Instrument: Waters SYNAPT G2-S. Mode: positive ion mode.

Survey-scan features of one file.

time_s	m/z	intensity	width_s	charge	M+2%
1210	457.2700	5.5e2	86	-	-
1210	186.1853	5.0e2	115	-	-
1210	246.1810	4.6e2	69	-	-
1214	723.5180	9.9e2	29	-	-
1214	283.1771	6.8e2	42	-	-
1214	246.1251	6.6e2	62	-	-
1214	210.1741	6.1e2	41	-	-
1214	556.4384	5.5e2	37	-	-
1214	773.5761	5.4e2	46	-	-
1214	759.5630	4.6e2	66	-	-
1214	359.2387	4.5e2	57	-	-
1214	577.1247	3.3e2	37	-	-
1218	487.5086	1.0e3	66	-	-
1218	363.3091	7.2e2	69	-	-
1218	452.6067	6.5e2	201	-	-
1218	246.7838	5.9e2	295	-	-
1218	763.2270	5.6e2	29	-	-
1218	264.1951	4.9e2	42	-	-
1218	584.4707	4.4e2	42	-	-
1218	847.6970	4.1e2	37	-	-
1218	752.6370	4.0e2	37	-	-
1222	129.1024	8.1e2	57	-	-
1222	470.5776	6.2e2	169	-	-
1222	516.5395	5.9e2	29	-	-
1222	533.3479	4.9e2	54	-	-
1227	375.2145	1.2e3	78	-	-
1227	552.6348	7.5e2	54	-	-
1227	454.6040	6.6e2	217	-	-
1227	783.1428	6.0e2	86	-	-
1227	813.6149	5.9e2	37	-	-
1227	681.4851	5.6e2	53	-	-
1227	810.7471	5.5e2	71	-	-
1227	437.3119	4.9e2	37	-	-
1227	428.3717	4.9e2	70	-	-
1227	315.1770	4.9e2	34	-	-
1227	270.3152	4.5e2	42	-	-
1227	731.5271	4.5e2	57	-	-
1230	244.7867	5.3e2	132	-	-
1230	832.6415	4.4e2	49	-	-
1230	271.1515	4.3e2	29	-	-
1230	260.7604	4.3e2	54	-	-
1230	814.6300	3.8e2	53	-	-
1230	302.7446	3.7e2	46	-	-
1230	388.2548	3.6e2	49	-	-
1230	323.1297	3.6e2	25	-	-
1235	688.2069	1.1e3	29	-	-
1235	706.1406	6.3e2	50	-	-
1235	600.4675	5.5e2	49	-	-
1235	830.6654	5.5e2	41	-	-
1235	527.2430	4.8e2	41	-	-
1235	225.1942	4.8e2	20	-	-
1235	611.3587	4.7e2	25	-	-
1239	320.7161	1.1e3	188	-	-
1239	523.3000	5.3e2	44	-	-
1239	472.5755	4.9e2	107	-	-
1239	719.5266	4.9e2	37	-	-
1239	802.6389	4.6e2	29	-	-
1239	363.3132	4.1e2	29	-	-
1242	334.6928	6.4e2	123	-	-
1242	405.2244	5.3e2	107	-	-
1242	655.3782	5.3e2	58	-	-
1242	325.2104	5.3e2	95	-	-
1242	837.6130	5.2e2	54	-	-
1242	759.5560	4.2e2	29	-	-
1247	689.2017	7.4e2	57	-	-
1247	577.3719	6.7e2	41	-	-
1247	483.2222	6.7e2	34	-	-
1247	665.4587	6.0e2	66	-	-
1247	445.2914	6.0e2	119	-	-
1247	335.1213	5.7e2	44	-	-
1247	520.1372	4.9e2	29	-	-
1247	497.5943	4.0e2	20	-	-
1251	427.3889	8.3e2	62	-	-
1251	837.2270	7.2e2	79	-	-
1251	605.3989	5.5e2	57	-	-
1251	649.4274	4.9e2	34	-	-
1251	760.5676	4.4e2	37	-	-
1251	162.8999	3.7e2	49	-	-
1251	828.5105	3.4e2	54	-	-
1256	104.1072	2.5e3	54	-	-
1256	779.1551	1.1e3	41	-	-
1256	750.5604	1.0e3	71	-	-
1256	629.3110	8.8e2	74	-	-
1256	787.6123	7.2e2	91	-	-
1256	843.6902	7.2e2	46	-	-
1256	211.1809	6.7e2	181	-	-
1256	399.3570	5.4e2	53	-	-
1256	500.1555	4.0e2	41	-	-
1259	547.3588	7.7e2	156	-	-
1259	439.2012	6.7e2	29	-	-
1259	175.1450	6.5e2	62	-	-
1259	749.5185	5.9e2	79	-	-
1259	347.3154	5.9e2	61	-	-
1259	415.2546	5.6e2	74	-	-
1264	780.1412	8.4e2	37	-	-
1264	298.3466	7.6e2	353	-	-
1264	561.3763	5.3e2	70	-	-
1264	652.4076	5.2e2	86	-	-
1264	220.1698	4.8e2	66	-	-
1264	287.7791	4.7e2	20	-	-
